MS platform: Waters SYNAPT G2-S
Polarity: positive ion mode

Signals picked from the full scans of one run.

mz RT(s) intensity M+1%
538.5596 31 9.5e2 -
417.1871 31 8.9e2 -
538.6287 31 7.5e2 -
558.4550 31 7.2e2 -
277.6841 31 7.1e2 -
537.8907 31 6.6e2 -
537.5786 31 6.0e2 -
537.8559 31 6.0e2 -
599.4807 31 5.4e2 -
538.9339 31 3.9e2 -
553.3693 32 1.1e5 30
647.4585 32 2.5e3 47
560.4704 32 2.2e3 -
538.3043 32 1.5e3 -
556.4402 32 1.2e3 52
538.0358 32 8.6e2 -
539.4604 32 8.5e2 -
538.1094 32 8.3e2 -
542.4009 32 7.5e2 -
578.3924 32 5.8e2 -
327.1985 32 5.3e2 -
409.2016 32 4.5e2 -
578.4212 32 3.6e2 -
565.4254 33 1.9e3 -
537.8368 33 1.0e3 84
537.9006 33 9.7e2 122
538.3131 33 9.5e2 61
537.7354 33 8.3e2 -
538.2014 33 8.1e2 -
538.8997 33 3.9e2 -
539.0048 33 3.6e2 -
569.3164 33 3.0e2 -
538.3406 34 1.4e3 -
538.2878 34 1.3e3 -
538.2247 34 1.1e3 -
538.2569 34 7.4e2 -
539.4860 34 6.4e2 -
603.3872 34 5.0e2 -
537.5226 35 5.5e2 -
343.1296 35 5.3e2 -
538.6631 35 5.2e2 -
215.1823 35 3.1e2 -
538.6022 36 9.9e2 -
538.0047 36 8.0e2 -
561.4754 36 6.5e2 -
465.3731 36 4.5e2 -
566.4304 37 8.7e2 -
617.3323 37 3.9e2 -
539.2404 37 3.4e2 -
98.9613 37 2.9e2 -
538.1808 38 7.0e2 -
537.6098 38 5.5e2 -
538.7470 38 4.4e2 -
476.3237 40 5.7e2 -
538.6104 40 5.1e2 -
599.4978 40 4.9e2 -
297.2401 40 4.2e2 -
538.8028 41 4.4e2 -
177.1125 41 3.8e2 -
114.9653 41 3.6e2 -
141.0709 41 3.5e2 -
196.0016 42 3.1e2 -
134.0706 42 2.4e2 -
406.2165 43 5.0e2 -
538.5941 43 4.1e2 -
178.1322 43 3.5e2 -
262.1096 43 3.2e2 -
538.1958 44 4.4e2 -
538.3167 44 3.5e2 -
181.1083 44 3.3e2 -
550.6277 44 2.7e2 -
331.2134 46 4.7e2 -
537.4507 46 4.3e2 -
538.0538 46 4.1e2 -
154.9417 46 2.9e2 -
173.0148 46 2.2e2 -
538.4595 47 4.9e2 -
317.0486 47 3.3e2 -
111.0792 48 2.9e2 -
240.8863 48 2.6e2 -
139.9843 50 6.7e2 -
607.3043 50 2.5e2 -
452.7388 51 2.8e2 -
180.1124 51 2.5e2 -
355.0691 53 3.0e2 -
